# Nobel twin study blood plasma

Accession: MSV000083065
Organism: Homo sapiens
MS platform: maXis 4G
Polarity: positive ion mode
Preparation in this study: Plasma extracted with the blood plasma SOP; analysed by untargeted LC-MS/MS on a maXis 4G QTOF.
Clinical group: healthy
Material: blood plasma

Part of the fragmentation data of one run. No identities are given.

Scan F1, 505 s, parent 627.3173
211.118 ; intensité 19
215.033 ; intensité 15
230.112 ; intensité 14
239.120 ; intensité 32
285.156 ; intensité 16
301.148 ; intensité 29
308.184 ; intensité 14
309.203 ; intensité 14
313.157 ; intensité 100
314.159 ; intensité 17
327.168 ; intensité 68
356.433 ; intensité 14
369.233 ; intensité 15
371.158 ; intensité 16
382.766 ; intensité 14
464.290 ; intensité 16
551.312 ; intensité 17
583.100 ; intensité 15
624.023 ; intensité 14
625.313 ; intensité 23
625.367 ; intensité 19
627.316 ; intensité 73

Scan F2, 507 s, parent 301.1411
118.918 ; intensité 11
145.102 ; intensité 12
147.063 ; intensité 11
174.089 ; intensité 10
183.091 ; intensité 9
224.093 ; intensité 9
225.102 ; intensité 14
226.112 ; intensité 9
237.182 ; intensité 14
241.089 ; intensité 9
245.071 ; intensité 8
254.109 ; intensité 15
255.107 ; intensité 11
265.158 ; intensité 10
271.121 ; intensité 12
286.132 ; intensité 9
289.158 ; intensité 9
289.915 ; intensité 13
291.153 ; intensité 9
291.185 ; intensité 9
299.134 ; intensité 10
301.143 ; intensité 100

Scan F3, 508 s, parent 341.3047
97.102 ; intensité 14
115.964 ; intensité 18
131.085 ; intensité 13
132.002 ; intensité 16
133.038 ; intensité 13
138.048 ; intensité 14
141.929 ; intensité 18
184.056 ; intensité 15
184.076 ; intensité 13
187.117 ; intensité 21
209.079 ; intensité 20
213.017 ; intensité 17
236.192 ; intensité 13
279.161 ; intensité 15
283.144 ; intensité 24
301.146 ; intensité 23
301.222 ; intensité 13
305.240 ; intensité 15
319.187 ; intensité 16
322.815 ; intensité 14
323.234 ; intensité 13
341.307 ; intensité 100

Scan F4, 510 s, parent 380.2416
111.036 ; intensité 5
144.091 ; intensité 6
153.092 ; intensité 5
162.948 ; intensité 5
163.108 ; intensité 6
176.153 ; intensité 5
181.125 ; intensité 5
184.077 ; intensité 7
198.965 ; intensité 5
206.999 ; intensité 7
262.260 ; intensité 5
299.918 ; intensité 7
311.187 ; intensité 6
319.251 ; intensité 4
324.158 ; intensité 4
332.862 ; intensité 6
333.240 ; intensité 5
338.208 ; intensité 6
340.297 ; intensité 5
355.187 ; intensité 5
378.208 ; intensité 9
380.243 ; intensité 100

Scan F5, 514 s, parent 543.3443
85.102 ; intensité 12
86.095 ; intensité 48
87.100 ; intensité 10
104.105 ; intensité 15
118.918 ; intensité 6
124.997 ; intensité 8
146.982 ; intensité 92
162.945 ; intensité 9
181.030 ; intensité 13
184.073 ; intensité 16
198.969 ; intensité 7
240.097 ; intensité 14
285.276 ; intensité 7
322.958 ; intensité 6
341.304 ; intensité 100
342.308 ; intensité 10
363.287 ; intensité 10
373.193 ; intensité 8
487.279 ; intensité 74
488.279 ; intensité 6
514.319 ; intensité 9
543.342 ; intensité 52

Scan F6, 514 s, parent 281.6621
81.071 ; intensité 11
85.099 ; intensité 8
86.097 ; intensité 10
104.113 ; intensité 10
107.086 ; intensité 8
112.988 ; intensité 13
125.001 ; intensité 18
136.930 ; intensité 17
137.888 ; intensité 9
154.941 ; intensité 10
158.035 ; intensité 9
162.944 ; intensité 19
163.151 ; intensité 9
166.063 ; intensité 17
184.073 ; intensité 69
198.964 ; intensité 9
221.221 ; intensité 8
224.117 ; intensité 10
240.097 ; intensité 100
241.105 ; intensité 13
242.100 ; intensité 9
271.163 ; intensité 8

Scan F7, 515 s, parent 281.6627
97.104 ; intensité 19
99.080 ; intensité 15
105.068 ; intensité 20
110.107 ; intensité 20
121.060 ; intensité 19
121.099 ; intensité 17
124.994 ; intensité 21
129.101 ; intensité 31
130.997 ; intensité 19
136.932 ; intensité 33
139.028 ; intensité 15
151.151 ; intensité 16
153.126 ; intensité 18
184.074 ; intensité 67
222.091 ; intensité 17
228.979 ; intensité 42
240.100 ; intensité 100
244.065 ; intensité 16
254.023 ; intensité 18
258.043 ; intensité 15
265.257 ; intensité 22
269.150 ; intensité 25

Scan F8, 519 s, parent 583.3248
85.103 ; intensité 37
98.983 ; intensité 33
118.916 ; intensité 19
128.109 ; intensité 27
145.103 ; intensité 20
148.117 ; intensité 29
155.012 ; intensité 94
184.075 ; intensité 100
185.074 ; intensité 19
210.085 ; intensité 24
283.080 ; intensité 26
297.123 ; intensité 23
299.134 ; intensité 23
317.078 ; intensité 19
341.309 ; intensité 72
377.278 ; intensité 22
421.276 ; intensité 38
429.320 ; intensité 30
565.332 ; intensité 26
566.313 ; intensité 29
580.386 ; intensité 23
581.284 ; intensité 28

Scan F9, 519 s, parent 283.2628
79.053 ; intensité 51
83.085 ; intensité 100
99.114 ; intensité 60
112.079 ; intensité 47
112.987 ; intensité 56
130.999 ; intensité 49
135.045 ; intensité 51
139.101 ; intensité 49
155.073 ; intensité 46
163.111 ; intensité 51
167.044 ; intensité 84
177.163 ; intensité 47
191.183 ; intensité 97
198.967 ; intensité 82
205.197 ; intensité 50
215.091 ; intensité 75
225.070 ; intensité 47
241.108 ; intensité 79
250.131 ; intensité 53
259.897 ; intensité 54
260.141 ; intensité 71
266.256 ; intensité 47

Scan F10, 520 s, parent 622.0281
86.098 ; intensité 8
104.112 ; intensité 6
141.075 ; intensité 6
151.076 ; intensité 12
184.072 ; intensité 27
191.106 ; intensité 7
204.978 ; intensité 7
213.947 ; intensité 9
245.937 ; intensité 8
254.927 ; intensité 8
267.938 ; intensité 6
269.937 ; intensité 11
331.949 ; intensité 6
341.304 ; intensité 24
354.989 ; intensité 6
429.339 ; intensité 11
443.252 ; intensité 8
477.233 ; intensité 6
540.022 ; intensité 10
609.847 ; intensité 6
620.377 ; intensité 9
622.030 ; intensité 100

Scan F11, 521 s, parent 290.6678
79.055 ; intensité 38
83.085 ; intensité 42
86.096 ; intensité 40
95.083 ; intensité 43
98.974 ; intensité 38
107.082 ; intensité 63
112.990 ; intensité 92
125.003 ; intensité 55
136.929 ; intensité 83
139.030 ; intensité 41
150.038 ; intensité 40
158.041 ; intensité 45
159.045 ; intensité 42
168.082 ; intensité 55
172.951 ; intensité 38
184.072 ; intensité 100
194.938 ; intensité 42
232.937 ; intensité 42
237.992 ; intensité 67
244.020 ; intensité 39
255.998 ; intensité 62
282.165 ; intensité 55

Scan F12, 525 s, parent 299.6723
83.049 ; intensité 31
104.105 ; intensité 19
131.002 ; intensité 34
131.082 ; intensité 22
145.100 ; intensité 22
151.151 ; intensité 21
158.039 ; intensité 22
159.116 ; intensité 31
162.944 ; intensité 19
174.136 ; intensité 24
184.076 ; intensité 68
185.095 ; intensité 19
186.135 ; intensité 21
197.138 ; intensité 21
213.165 ; intensité 23
228.981 ; intensité 28
246.996 ; intensité 24
265.207 ; intensité 25
271.243 ; intensité 21
283.138 ; intensité 20
291.166 ; intensité 77
299.674 ; intensité 100

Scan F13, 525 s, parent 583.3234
81.067 ; intensité 16
104.107 ; intensité 65
137.057 ; intensité 15
155.011 ; intensité 100
184.074 ; intensité 37
291.167 ; intensité 15
297.119 ; intensité 42
311.161 ; intensité 27
320.682 ; intensité 15
341.305 ; intensité 97
342.305 ; intensité 14
387.085 ; intensité 18
391.029 ; intensité 22
422.276 ; intensité 34
430.167 ; intensité 18
431.823 ; intensité 18
437.354 ; intensité 20
487.271 ; intensité 15
524.184 ; intensité 20
549.367 ; intensité 15
563.311 ; intensité 15
565.290 ; intensité 22

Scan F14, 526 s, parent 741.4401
104.109 ; intensité 5
121.063 ; intensité 4
124.049 ; intensité 3
124.998 ; intensité 3
163.014 ; intensité 3
179.983 ; intensité 3
184.073 ; intensité 58
185.078 ; intensité 9
227.129 ; intensité 4
257.136 ; intensité 4
272.119 ; intensité 3
287.141 ; intensité 3
423.167 ; intensité 5
524.378 ; intensité 7
543.332 ; intensité 4
546.357 ; intensité 4
632.982 ; intensité 3
724.467 ; intensité 3
737.503 ; intensité 13
738.523 ; intensité 4
739.496 ; intensité 3
741.442 ; intensité 100

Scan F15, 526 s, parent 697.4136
86.097 ; intensité 4
125.000 ; intensité 8
125.023 ; intensité 2
174.944 ; intensité 2
184.074 ; intensité 70
188.087 ; intensité 2
232.778 ; intensité 2
271.107 ; intensité 2
315.139 ; intensité 2
337.211 ; intensité 2
379.215 ; intensité 2
390.989 ; intensité 3
403.221 ; intensité 2
448.826 ; intensité 2
531.257 ; intensité 2
598.303 ; intensité 3
651.422 ; intensité 2
652.407 ; intensité 2
693.475 ; intensité 5
694.481 ; intensité 8
695.489 ; intensité 3
697.413 ; intensité 100

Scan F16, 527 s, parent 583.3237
81.073 ; intensité 25
99.900 ; intensité 18
104.105 ; intensité 63
143.127 ; intensité 31
148.007 ; intensité 17
149.130 ; intensité 19
155.013 ; intensité 100
184.074 ; intensité 66
185.073 ; intensité 19
222.054 ; intensité 17
297.126 ; intensité 31
298.120 ; intensité 30
299.139 ; intensité 25
321.251 ; intensité 19
322.208 ; intensité 20
341.306 ; intensité 42
415.174 ; intensité 18
415.260 ; intensité 27
416.257 ; intensité 19
449.358 ; intensité 23
508.362 ; intensité 21
524.353 ; intensité 19

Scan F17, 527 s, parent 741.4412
104.110 ; intensité 7
124.999 ; intensité 8
133.089 ; intensité 3
163.148 ; intensité 4
166.093 ; intensité 6
171.108 ; intensité 3
180.955 ; intensité 3
184.072 ; intensité 85
185.082 ; intensité 6
316.173 ; intensité 4
423.216 ; intensité 3
443.286 ; intensité 3
488.762 ; intensité 4
546.352 ; intensité 9
554.400 ; intensité 4
644.790 ; intensité 4
695.428 ; intensité 4
725.621 ; intensité 6
737.502 ; intensité 8
738.502 ; intensité 6
739.396 ; intensité 5
741.446 ; intensité 100

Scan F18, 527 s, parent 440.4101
95.086 ; intensité 15
123.088 ; intensité 11
148.121 ; intensité 12
185.057 ; intensité 14
203.138 ; intensité 15
242.100 ; intensité 12
247.208 ; intensité 11
275.047 ; intensité 12
276.242 ; intensité 12
283.260 ; intensité 18
284.264 ; intensité 18
285.243 ; intensité 13
300.178 ; intensité 13
340.321 ; intensité 35
359.244 ; intensité 12
367.728 ; intensité 13
388.329 ; intensité 16
403.321 ; intensité 12
405.342 ; intensité 34
421.358 ; intensité 13
423.351 ; intensité 13
440.408 ; intensité 100

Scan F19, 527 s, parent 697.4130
86.097 ; intensité 3
104.100 ; intensité 3
124.999 ; intensité 10
126.057 ; intensité 2
143.009 ; intensité 2
166.157 ; intensité 2
184.074 ; intensité 79
213.115 ; intensité 2
233.185 ; intensité 2
271.112 ; intensité 3
271.149 ; intensité 3
299.033 ; intensité 2
351.224 ; intensité 2
378.867 ; intensité 2
401.392 ; intensité 2
473.191 ; intensité 2
693.472 ; intensité 8
694.471 ; intensité 18
695.463 ; intensité 3
697.413 ; intensité 100

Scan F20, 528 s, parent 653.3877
139.080 ; intensité 2
146.986 ; intensité 1
152.121 ; intensité 2
184.073 ; intensité 3
192.959 ; intensité 1
199.061 ; intensité 2
203.140 ; intensité 1
298.150 ; intensité 1
299.152 ; intensité 1
403.190 ; intensité 2
480.512 ; intensité 1
540.202 ; intensité 1
621.368 ; intensité 1
626.224 ; intensité 1
640.321 ; intensité 1
649.441 ; intensité 2
650.349 ; intensité 1
650.445 ; intensité 10
651.392 ; intensité 1
651.434 ; intensité 2
651.467 ; intensité 1
653.385 ; intensité 100

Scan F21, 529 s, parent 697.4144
86.095 ; intensité 3
107.892 ; intensité 2
123.081 ; intensité 3
123.116 ; intensité 2
124.999 ; intensité 17
184.039 ; intensité 2
184.073 ; intensité 100
192.072 ; intensité 3
243.118 ; intensité 4
335.962 ; intensité 2
380.266 ; intensité 2
440.345 ; intensité 2
448.237 ; intensité 2
625.321 ; intensité 2
637.354 ; intensité 2
686.395 ; intensité 2
693.375 ; intensité 3
693.459 ; intensité 3
694.447 ; intensité 3
694.742 ; intensité 2
697.416 ; intensité 54

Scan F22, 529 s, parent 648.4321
89.061 ; intensité 24
104.108 ; intensité 9
117.069 ; intensité 6
147.083 ; intensité 6
165.089 ; intensité 8
184.072 ; intensité 67
214.148 ; intensité 7
219.040 ; intensité 7
228.982 ; intensité 7
233.188 ; intensité 21
238.163 ; intensité 7
256.027 ; intensité 6
277.222 ; intensité 8
286.991 ; intensité 7
294.210 ; intensité 7
299.141 ; intensité 6
443.076 ; intensité 6
459.779 ; intensité 9
547.794 ; intensité 9
646.282 ; intensité 8
646.407 ; intensité 20
648.430 ; intensité 100

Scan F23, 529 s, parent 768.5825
84.080 ; intensité 3
86.097 ; intensité 3
124.040 ; intensité 2
124.998 ; intensité 6
129.102 ; intensité 2
184.073 ; intensité 100
185.077 ; intensité 3
186.079 ; intensité 2
417.294 ; intensité 2
768.579 ; intensité 17

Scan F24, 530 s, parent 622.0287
93.072 ; intensité 5
157.055 ; intensité 5
184.073 ; intensité 12
245.938 ; intensité 7
267.942 ; intensité 5
287.940 ; intensité 9
289.943 ; intensité 6
290.927 ; intensité 9
298.117 ; intensité 6
298.881 ; intensité 5
319.181 ; intensité 5
341.305 ; intensité 6
345.198 ; intensité 5
351.959 ; intensité 7
371.783 ; intensité 5
393.977 ; intensité 5
413.980 ; intensité 6
537.307 ; intensité 5
540.007 ; intensité 6
587.363 ; intensité 5
620.401 ; intensité 6
622.025 ; intensité 100

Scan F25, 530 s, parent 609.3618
133.088 ; intensité 2
168.081 ; intensité 3
171.101 ; intensité 2
174.991 ; intensité 2
184.074 ; intensité 18
195.004 ; intensité 2
225.088 ; intensité 2
228.096 ; intensité 4
241.131 ; intensité 5
262.313 ; intensité 2
271.147 ; intensité 8
273.084 ; intensité 3
279.237 ; intensité 2
299.072 ; intensité 3
327.175 ; intensité 5
357.240 ; intensité 3
371.282 ; intensité 3
539.626 ; intensité 2
553.303 ; intensité 3
606.411 ; intensité 12
607.432 ; intensité 9
609.362 ; intensité 100

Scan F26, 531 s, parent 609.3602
184.073 ; intensité 8
189.094 ; intensité 2
199.055 ; intensité 3
209.110 ; intensité 2
284.106 ; intensité 2
287.149 ; intensité 2
323.189 ; intensité 2
327.175 ; intensité 8
344.198 ; intensité 2
375.158 ; intensité 3
424.189 ; intensité 2
470.798 ; intensité 2
476.965 ; intensité 2
480.324 ; intensité 2
497.242 ; intensité 2
541.685 ; intensité 2
546.032 ; intensité 2
578.344 ; intensité 2
606.442 ; intensité 4
606.551 ; intensité 2
607.368 ; intensité 2
609.362 ; intensité 100

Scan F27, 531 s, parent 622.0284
112.081 ; intensité 6
171.104 ; intensité 6
182.914 ; intensité 6
184.071 ; intensité 14
185.889 ; intensité 7
193.162 ; intensité 6
265.942 ; intensité 8
283.021 ; intensité 6
285.960 ; intensité 8
288.928 ; intensité 7
291.930 ; intensité 8
304.164 ; intensité 8
352.935 ; intensité 7
371.964 ; intensité 7
372.950 ; intensité 7
393.969 ; intensité 12
413.970 ; intensité 7
415.971 ; intensité 7
439.182 ; intensité 7
540.007 ; intensité 19
619.411 ; intensité 8
622.025 ; intensité 100

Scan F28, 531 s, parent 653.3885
155.030 ; intensité 4
163.111 ; intensité 5
165.083 ; intensité 4
167.065 ; intensité 5
184.073 ; intensité 11
206.110 ; intensité 5
216.018 ; intensité 6
237.109 ; intensité 5
265.206 ; intensité 5
271.162 ; intensité 5
293.303 ; intensité 4
319.180 ; intensité 4
343.057 ; intensité 4
358.231 ; intensité 4
362.251 ; intensité 4
394.213 ; intensité 5
439.934 ; intensité 5
595.665 ; intensité 5
607.395 ; intensité 9
639.768 ; intensité 7
650.451 ; intensité 5
653.388 ; intensité 100

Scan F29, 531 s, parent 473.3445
93.071 ; intensité 7
112.074 ; intensité 5
113.063 ; intensité 5
151.096 ; intensité 5
175.033 ; intensité 4
176.153 ; intensité 5
287.216 ; intensité 5
299.677 ; intensité 6
323.227 ; intensité 6
337.205 ; intensité 8
344.201 ; intensité 6
369.215 ; intensité 8
393.343 ; intensité 5
407.260 ; intensité 4
413.276 ; intensité 5
414.343 ; intensité 4
424.282 ; intensité 6
438.316 ; intensité 5
454.256 ; intensité 5
470.276 ; intensité 8
471.298 ; intensité 15
473.345 ; intensité 100

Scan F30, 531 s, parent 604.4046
155.010 ; intensité 11
172.861 ; intensité 9
177.113 ; intensité 11
184.074 ; intensité 20
208.907 ; intensité 9
233.190 ; intensité 22
273.098 ; intensité 9
277.217 ; intensité 28
299.140 ; intensité 17
303.203 ; intensité 9
341.305 ; intensité 100
342.310 ; intensité 23
375.162 ; intensité 9
411.724 ; intensité 11
413.501 ; intensité 9
490.223 ; intensité 8
524.361 ; intensité 9
559.394 ; intensité 9
583.322 ; intensité 11
583.397 ; intensité 13
587.378 ; intensité 8
604.404 ; intensité 64

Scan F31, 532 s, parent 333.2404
83.040 ; intensité 7
91.056 ; intensité 7
109.062 ; intensité 6
131.045 ; intensité 8
131.088 ; intensité 6
135.115 ; intensité 5
141.021 ; intensité 6
155.103 ; intensité 6
162.005 ; intensité 11
173.126 ; intensité 7
184.073 ; intensité 8
225.110 ; intensité 7
231.204 ; intensité 5
241.266 ; intensité 7
247.121 ; intensité 6
253.027 ; intensité 8
267.254 ; intensité 6
275.050 ; intensité 13
275.201 ; intensité 5
276.052 ; intensité 13
309.158 ; intensité 6
333.242 ; intensité 100

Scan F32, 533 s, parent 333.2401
79.058 ; intensité 6
85.972 ; intensité 7
91.040 ; intensité 6
91.053 ; intensité 6
121.062 ; intensité 6
131.003 ; intensité 7
152.148 ; intensité 6
168.966 ; intensité 7
175.146 ; intensité 7
177.124 ; intensité 12
187.150 ; intensité 6
200.956 ; intensité 6
208.097 ; intensité 5
245.151 ; intensité 5
275.049 ; intensité 14
276.051 ; intensité 8
278.060 ; intensité 7
301.198 ; intensité 6
317.206 ; intensité 6
331.267 ; intensité 10
331.321 ; intensité 5
333.239 ; intensité 100

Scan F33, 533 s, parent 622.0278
104.105 ; intensité 5
138.069 ; intensité 4
143.054 ; intensité 4
149.099 ; intensité 4
163.954 ; intensité 4
184.075 ; intensité 16
243.938 ; intensité 6
267.938 ; intensité 8
270.773 ; intensité 4
290.928 ; intensité 4
291.180 ; intensité 5
305.105 ; intensité 4
321.238 ; intensité 4
325.163 ; intensité 5
393.974 ; intensité 7
427.210 ; intensité 4
455.971 ; intensité 4
475.984 ; intensité 5
540.008 ; intensité 13
619.429 ; intensité 6
620.365 ; intensité 5
622.030 ; intensité 100

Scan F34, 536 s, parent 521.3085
86.096 ; intensité 11
104.106 ; intensité 37
124.999 ; intensité 8
166.061 ; intensité 5
184.073 ; intensité 100
185.080 ; intensité 3
287.111 ; intensité 3
341.291 ; intensité 2
497.314 ; intensité 3
506.354 ; intensité 4
521.309 ; intensité 40

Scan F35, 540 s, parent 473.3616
109.100 ; intensité 10
111.117 ; intensité 9
121.101 ; intensité 20
131.084 ; intensité 9
141.066 ; intensité 8
149.134 ; intensité 8
173.128 ; intensité 11
184.070 ; intensité 9
193.114 ; intensité 9
205.197 ; intensité 8
209.079 ; intensité 8
231.137 ; intensité 7
249.181 ; intensité 8
289.172 ; intensité 7
293.218 ; intensité 8
381.286 ; intensité 8
417.312 ; intensité 7
429.281 ; intensité 8
437.342 ; intensité 18
455.350 ; intensité 22
457.352 ; intensité 9
473.358 ; intensité 100

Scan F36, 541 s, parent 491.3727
151.113 ; intensité 24
184.072 ; intensité 34
195.140 ; intensité 20
201.161 ; intensité 14
227.054 ; intensité 15
227.140 ; intensité 21
261.179 ; intensité 18
321.233 ; intensité 16
343.259 ; intensité 27
365.267 ; intensité 29
377.264 ; intensité 42
379.281 ; intensité 17
437.343 ; intensité 33
457.334 ; intensité 15
469.720 ; intensité 15
471.351 ; intensité 19
473.363 ; intensité 100
474.360 ; intensité 19
488.343 ; intensité 48
489.301 ; intensité 15
489.352 ; intensité 20
491.371 ; intensité 36

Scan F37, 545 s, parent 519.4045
86.096 ; intensité 13
91.053 ; intensité 10
104.106 ; intensité 39
107.092 ; intensité 11
125.002 ; intensité 10
147.122 ; intensité 18
184.074 ; intensité 100
187.145 ; intensité 8
205.161 ; intensité 24
223.168 ; intensité 37
224.172 ; intensité 9
327.259 ; intensité 9
343.266 ; intensité 9
345.277 ; intensité 13
370.279 ; intensité 9
387.285 ; intensité 8
483.301 ; intensité 9
501.399 ; intensité 14
516.362 ; intensité 11
517.369 ; intensité 9
517.401 ; intensité 9
519.398 ; intensité 30

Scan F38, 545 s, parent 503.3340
95.086 ; intensité 6
124.998 ; intensité 7
137.136 ; intensité 6
139.151 ; intensité 5
164.146 ; intensité 5
184.076 ; intensité 11
185.078 ; intensité 9
187.130 ; intensité 10
195.142 ; intensité 5
205.128 ; intensité 9
211.145 ; intensité 6
225.110 ; intensité 8
255.128 ; intensité 6
319.233 ; intensité 9
365.267 ; intensité 6
443.202 ; intensité 9
466.264 ; intensité 5
485.320 ; intensité 5
501.319 ; intensité 7
501.361 ; intensité 9
501.396 ; intensité 9
503.335 ; intensité 100

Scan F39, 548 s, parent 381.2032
97.063 ; intensité 3
100.076 ; intensité 3
123.079 ; intensité 3
129.103 ; intensité 3
133.101 ; intensité 3
147.083 ; intensité 3
160.998 ; intensité 3
191.076 ; intensité 3
193.079 ; intensité 3
199.144 ; intensité 4
233.156 ; intensité 4
245.193 ; intensité 3
282.124 ; intensité 4
286.096 ; intensité 4
332.209 ; intensité 4
338.344 ; intensité 4
345.277 ; intensité 3
346.274 ; intensité 3
361.235 ; intensité 4
371.252 ; intensité 5
379.166 ; intensité 5
381.204 ; intensité 100

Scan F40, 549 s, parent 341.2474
81.070 ; intensité 21
91.054 ; intensité 14
109.098 ; intensité 12
117.068 ; intensité 18
129.073 ; intensité 14
131.080 ; intensité 14
133.103 ; intensité 14
143.087 ; intensité 16
147.117 ; intensité 21
149.133 ; intensité 10
157.101 ; intensité 10
159.116 ; intensité 14
163.110 ; intensité 10
179.149 ; intensité 11
184.074 ; intensité 9
209.158 ; intensité 9
264.263 ; intensité 12
265.260 ; intensité 14
291.219 ; intensité 19
295.940 ; intensité 10
309.218 ; intensité 14
341.246 ; intensité 100

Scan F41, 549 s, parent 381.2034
107.084 ; intensité 2
137.094 ; intensité 3
146.094 ; intensité 2
152.083 ; intensité 2
157.056 ; intensité 2
163.146 ; intensité 3
177.138 ; intensité 2
179.073 ; intensité 2
181.102 ; intensité 2
184.073 ; intensité 5
255.116 ; intensité 2
261.120 ; intensité 3
295.114 ; intensité 2
307.080 ; intensité 2
321.151 ; intensité 2
324.138 ; intensité 4
325.152 ; intensité 2
336.690 ; intensité 2
338.155 ; intensité 3
340.159 ; intensité 2
363.209 ; intensité 2
381.201 ; intensité 100

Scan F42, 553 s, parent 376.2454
82.073 ; intensité 3
83.953 ; intensité 4
133.086 ; intensité 6
139.072 ; intensité 3
162.837 ; intensité 3
171.104 ; intensité 5
176.910 ; intensité 3
184.071 ; intensité 4
185.068 ; intensité 3
197.138 ; intensité 4
211.149 ; intensité 3
217.115 ; intensité 3
245.195 ; intensité 4
249.038 ; intensité 3
293.229 ; intensité 3
311.290 ; intensité 5
317.201 ; intensité 4
317.258 ; intensité 3
332.308 ; intensité 4
368.350 ; intensité 6
374.251 ; intensité 4
376.247 ; intensité 100

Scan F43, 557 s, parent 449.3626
95.089 ; intensité 29
159.114 ; intensité 24
165.126 ; intensité 23
175.147 ; intensité 23
178.093 ; intensité 19
184.072 ; intensité 22
184.117 ; intensité 19
200.127 ; intensité 18
203.117 ; intensité 24
277.221 ; intensité 23
371.335 ; intensité 22
389.344 ; intensité 27
403.352 ; intensité 41
405.339 ; intensité 18
413.339 ; intensité 49
429.336 ; intensité 42
431.355 ; intensité 47
433.321 ; intensité 19
433.359 ; intensité 23
447.300 ; intensité 20
447.349 ; intensité 20
449.356 ; intensité 100

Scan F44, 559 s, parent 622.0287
177.101 ; intensité 4
184.077 ; intensité 10
185.949 ; intensité 5
225.928 ; intensité 5
269.935 ; intensité 5
287.946 ; intensité 4
299.134 ; intensité 4
311.956 ; intensité 4
329.954 ; intensité 5
332.949 ; intensité 7
337.190 ; intensité 4
351.955 ; intensité 5
353.205 ; intensité 4
477.986 ; intensité 7
521.424 ; intensité 4
523.219 ; intensité 4
540.006 ; intensité 12
583.390 ; intensité 5
607.465 ; intensité 4
619.442 ; intensité 100
620.438 ; intensité 46
622.030 ; intensité 88

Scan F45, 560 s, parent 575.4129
109.108 ; intensité 2
138.061 ; intensité 3
139.063 ; intensité 2
147.116 ; intensité 3
161.058 ; intensité 2
162.944 ; intensité 2
166.136 ; intensité 2
183.137 ; intensité 2
184.073 ; intensité 7
219.171 ; intensité 3
321.886 ; intensité 3
336.292 ; intensité 2
353.203 ; intensité 5
371.190 ; intensité 2
375.271 ; intensité 3
381.706 ; intensité 2
481.984 ; intensité 2
559.364 ; intensité 2
572.454 ; intensité 3
573.335 ; intensité 3
573.380 ; intensité 9
575.411 ; intensité 100

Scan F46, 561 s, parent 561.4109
100.077 ; intensité 8
104.107 ; intensité 23
124.998 ; intensité 8
139.038 ; intensité 7
184.070 ; intensité 10
223.056 ; intensité 8
225.083 ; intensité 8
242.034 ; intensité 10
295.195 ; intensité 7
296.059 ; intensité 7
337.200 ; intensité 9
425.219 ; intensité 8
426.788 ; intensité 6
479.293 ; intensité 9
533.338 ; intensité 6
543.392 ; intensité 15
558.383 ; intensité 8
559.155 ; intensité 10
559.296 ; intensité 15
559.354 ; intensité 9
559.398 ; intensité 31
561.411 ; intensité 100

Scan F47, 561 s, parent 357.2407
95.089 ; intensité 3
104.107 ; intensité 3
107.047 ; intensité 3
107.088 ; intensité 3
109.064 ; intensité 3
123.113 ; intensité 3
125.000 ; intensité 4
155.144 ; intensité 4
171.114 ; intensité 4
173.137 ; intensité 5
184.076 ; intensité 9
186.143 ; intensité 4
205.070 ; intensité 4
205.186 ; intensité 3
223.918 ; intensité 4
241.191 ; intensité 3
245.229 ; intensité 5
262.255 ; intensité 11
319.225 ; intensité 3
330.862 ; intensité 4
355.282 ; intensité 22
357.239 ; intensité 100

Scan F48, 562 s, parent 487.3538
82.072 ; intensité 2
95.084 ; intensité 3
107.087 ; intensité 3
117.071 ; intensité 2
184.071 ; intensité 4
192.151 ; intensité 2
255.212 ; intensité 3
263.132 ; intensité 2
280.190 ; intensité 2
289.223 ; intensité 3
291.243 ; intensité 4
337.217 ; intensité 3
431.354 ; intensité 2
432.358 ; intensité 2
440.770 ; intensité 2
449.359 ; intensité 4
450.365 ; intensité 2
467.381 ; intensité 5
471.347 ; intensité 2
473.355 ; intensité 3
485.317 ; intensité 8
487.358 ; intensité 100

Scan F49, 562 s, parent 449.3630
121.103 ; intensité 29
123.117 ; intensité 52
131.084 ; intensité 45
147.084 ; intensité 29
149.134 ; intensité 34
175.146 ; intensité 64
184.073 ; intensité 67
215.145 ; intensité 30
279.229 ; intensité 36
326.215 ; intensité 32
377.325 ; intensité 36
387.325 ; intensité 45
395.333 ; intensité 27
404.366 ; intensité 36
413.343 ; intensité 49
415.324 ; intensité 51
429.342 ; intensité 50
431.345 ; intensité 80
432.349 ; intensité 39
447.316 ; intensité 43
447.351 ; intensité 31
449.363 ; intensité 100

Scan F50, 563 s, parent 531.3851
83.085 ; intensité 3
95.087 ; intensité 3
116.060 ; intensité 2
137.063 ; intensité 3
139.080 ; intensité 4
161.096 ; intensité 2
184.071 ; intensité 3
203.182 ; intensité 3
225.082 ; intensité 2
237.113 ; intensité 2
237.139 ; intensité 3
289.182 ; intensité 3
323.259 ; intensité 3
341.252 ; intensité 3
357.245 ; intensité 3
377.161 ; intensité 3
390.735 ; intensité 3
413.295 ; intensité 3
495.354 ; intensité 3
499.386 ; intensité 4
529.354 ; intensité 15
531.385 ; intensité 100

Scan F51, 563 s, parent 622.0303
109.103 ; intensité 6
204.971 ; intensité 9
209.075 ; intensité 6
232.988 ; intensité 4
246.920 ; intensité 7
267.940 ; intensité 5
268.999 ; intensité 4
278.150 ; intensité 5
285.957 ; intensité 5
289.938 ; intensité 7
293.184 ; intensité 4
335.149 ; intensité 4
347.223 ; intensité 5
413.235 ; intensité 5
413.974 ; intensité 8
475.997 ; intensité 14
539.994 ; intensité 5
558.006 ; intensité 8
569.428 ; intensité 7
586.395 ; intensité 4
619.431 ; intensité 12
622.030 ; intensité 100

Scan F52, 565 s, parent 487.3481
97.064 ; intensité 5
133.099 ; intensité 4
135.118 ; intensité 4
147.115 ; intensité 4
161.129 ; intensité 4
177.170 ; intensité 4
255.117 ; intensité 4
281.242 ; intensité 4
291.228 ; intensité 7
319.194 ; intensité 6
353.243 ; intensité 4
359.246 ; intensité 4
385.336 ; intensité 4
403.356 ; intensité 8
414.330 ; intensité 4
421.374 ; intensité 4
431.350 ; intensité 4
467.374 ; intensité 6
471.343 ; intensité 6
484.317 ; intensité 4
485.326 ; intensité 20
487.345 ; intensité 100

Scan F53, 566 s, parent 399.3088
91.032 ; intensité 5
93.069 ; intensité 6
107.086 ; intensité 10
123.118 ; intensité 4
147.117 ; intensité 4
169.101 ; intensité 5
175.147 ; intensité 5
176.036 ; intensité 4
189.173 ; intensité 4
195.176 ; intensité 4
231.034 ; intensité 4
255.122 ; intensité 4
255.211 ; intensité 8
284.013 ; intensité 4
288.146 ; intensité 5
317.178 ; intensité 5
327.340 ; intensité 4
337.207 ; intensité 5
371.262 ; intensité 5
380.755 ; intensité 4
397.307 ; intensité 4
399.307 ; intensité 100

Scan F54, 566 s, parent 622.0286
140.066 ; intensité 5
184.074 ; intensité 21
212.916 ; intensité 6
227.925 ; intensité 5
246.916 ; intensité 8
317.136 ; intensité 6
319.222 ; intensité 5
347.162 ; intensité 5
358.176 ; intensité 6
413.975 ; intensité 5
422.740 ; intensité 5
475.990 ; intensité 9
477.993 ; intensité 9
495.955 ; intensité 5
538.223 ; intensité 5
540.000 ; intensité 6
540.035 ; intensité 5
585.409 ; intensité 6
619.431 ; intensité 6
619.470 ; intensité 7
620.501 ; intensité 5
622.029 ; intensité 100

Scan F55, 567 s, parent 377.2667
102.090 ; intensité 12
105.069 ; intensité 21
109.102 ; intensité 12
120.088 ; intensité 12
123.114 ; intensité 11
149.127 ; intensité 11
184.071 ; intensité 26
185.078 ; intensité 14
195.123 ; intensité 23
196.084 ; intensité 12
218.236 ; intensité 14
243.048 ; intensité 11
251.130 ; intensité 12
253.084 ; intensité 12
263.159 ; intensité 11
317.204 ; intensité 11
332.260 ; intensité 15
340.170 ; intensité 23
341.174 ; intensité 13
341.253 ; intensité 12
375.246 ; intensité 22
377.268 ; intensité 100

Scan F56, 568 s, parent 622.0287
140.068 ; intensité 14
184.069 ; intensité 10
210.915 ; intensité 6
269.935 ; intensité 7
274.932 ; intensité 6
290.928 ; intensité 10
309.210 ; intensité 8
309.946 ; intensité 6
317.184 ; intensité 7
331.951 ; intensité 13
335.187 ; intensité 17
341.176 ; intensité 12
342.176 ; intensité 6
393.974 ; intensité 12
467.821 ; intensité 6
477.988 ; intensité 15
540.008 ; intensité 8
561.348 ; intensité 5
579.292 ; intensité 7
619.440 ; intensité 19
620.438 ; intensité 7
622.028 ; intensité 100

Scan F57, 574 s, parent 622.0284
86.095 ; intensité 3
125.000 ; intensité 10
178.034 ; intensité 3
184.073 ; intensité 100
185.075 ; intensité 4
228.909 ; intensité 4
245.940 ; intensité 3
290.932 ; intensité 4
375.186 ; intensité 3
384.275 ; intensité 4
393.965 ; intensité 4
403.320 ; intensité 3
477.990 ; intensité 3
479.379 ; intensité 5
483.151 ; intensité 3
509.279 ; intensité 3
583.395 ; intensité 4
599.323 ; intensité 3
619.479 ; intensité 15
620.435 ; intensité 3
620.484 ; intensité 7
622.024 ; intensité 45

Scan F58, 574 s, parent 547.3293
165.068 ; intensité 2
183.080 ; intensité 2
184.073 ; intensité 6
263.045 ; intensité 49
264.049 ; intensité 10
319.110 ; intensité 56
320.123 ; intensité 6
337.201 ; intensité 3
375.172 ; intensité 94
376.175 ; intensité 23
377.181 ; intensité 4
393.181 ; intensité 3
431.236 ; intensité 43
432.239 ; intensité 12
487.297 ; intensité 100
488.303 ; intensité 25
489.298 ; intensité 7
502.325 ; intensité 2
509.277 ; intensité 11
536.995 ; intensité 2
545.337 ; intensité 3
545.381 ; intensité 3

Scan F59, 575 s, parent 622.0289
124.999 ; intensité 6
184.074 ; intensité 100
185.075 ; intensité 7
186.077 ; intensité 3
236.239 ; intensité 2
331.961 ; intensité 2
393.975 ; intensité 3
413.976 ; intensité 2
619.424 ; intensité 2
619.486 ; intensité 11
620.488 ; intensité 6
622.029 ; intensité 36

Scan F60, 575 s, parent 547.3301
104.106 ; intensité 4
184.074 ; intensité 8
263.047 ; intensité 50
264.047 ; intensité 5
319.109 ; intensité 47
320.112 ; intensité 9
375.171 ; intensité 100
376.177 ; intensité 17
377.182 ; intensité 2
393.179 ; intensité 3
431.235 ; intensité 40
432.239 ; intensité 9
487.297 ; intensité 77
488.301 ; intensité 39
489.296 ; intensité 4
509.277 ; intensité 8
545.378 ; intensité 2
